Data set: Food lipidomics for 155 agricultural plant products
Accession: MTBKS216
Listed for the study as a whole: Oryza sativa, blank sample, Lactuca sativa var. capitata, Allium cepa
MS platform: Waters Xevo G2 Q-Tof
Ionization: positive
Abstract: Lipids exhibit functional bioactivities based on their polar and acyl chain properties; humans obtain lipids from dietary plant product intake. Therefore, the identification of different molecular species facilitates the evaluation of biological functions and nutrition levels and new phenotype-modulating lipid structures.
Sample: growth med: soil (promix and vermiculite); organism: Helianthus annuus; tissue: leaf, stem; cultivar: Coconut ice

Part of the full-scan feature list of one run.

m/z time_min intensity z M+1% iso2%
910.764 8.11 5.1e2 - - -
171.150 8.11 4.8e2 - - -
429.374 8.11 3.5e2 - - -
696.453 8.11 3.2e2 - - -
118.089 8.11 3.2e2 - - -
549.556 8.11 5.7e2 - - -
1068.339 8.11 4.9e2 - - -
1070.355 8.11 4.7e2 - - -
781.667 8.11 3.9e2 - - -
279.157 8.11 3.6e2 - - -
665.618 8.11 3.3e2 - - -
693.707 8.11 8.2e2 - - -
759.570 8.11 5.1e2 - - -
766.657 8.11 4.9e2 - - -
169.131 8.11 4.9e2 - - -
697.472 8.11 4.5e2 - - -
825.546 8.11 3.6e2 - - -
391.285 8.12 1.3e3 - - -
716.513 8.12 7.1e2 - - -
964.804 8.12 4.5e2 - - -
1036.895 8.12 3.6e2 - - -
671.450 8.12 3.4e2 - - -
409.382 8.12 1.3e3 - - -
773.529 8.12 1.2e3 - - -
911.795 8.12 7.3e2 - - -
691.512 8.12 6.9e2 - - -
771.531 8.12 6.6e2 - - -
566.592 8.12 4.2e2 - - -
673.478 8.12 4.2e2 - - -
952.811 8.12 4.1e2 - - -
429.365 8.12 3.2e2 - - -
871.572 8.13 1.1e3 - - -
207.159 8.13 6.9e2 - - -
887.784 8.13 6.4e2 - - -
410.379 8.13 5.5e2 - - -
710.486 8.13 5.1e2 1 30 -
190.952 8.13 4.1e2 - - -
784.559 8.13 3.4e2 - - -
675.698 8.13 8.2e2 - - -
794.716 8.13 7.0e2 - - -
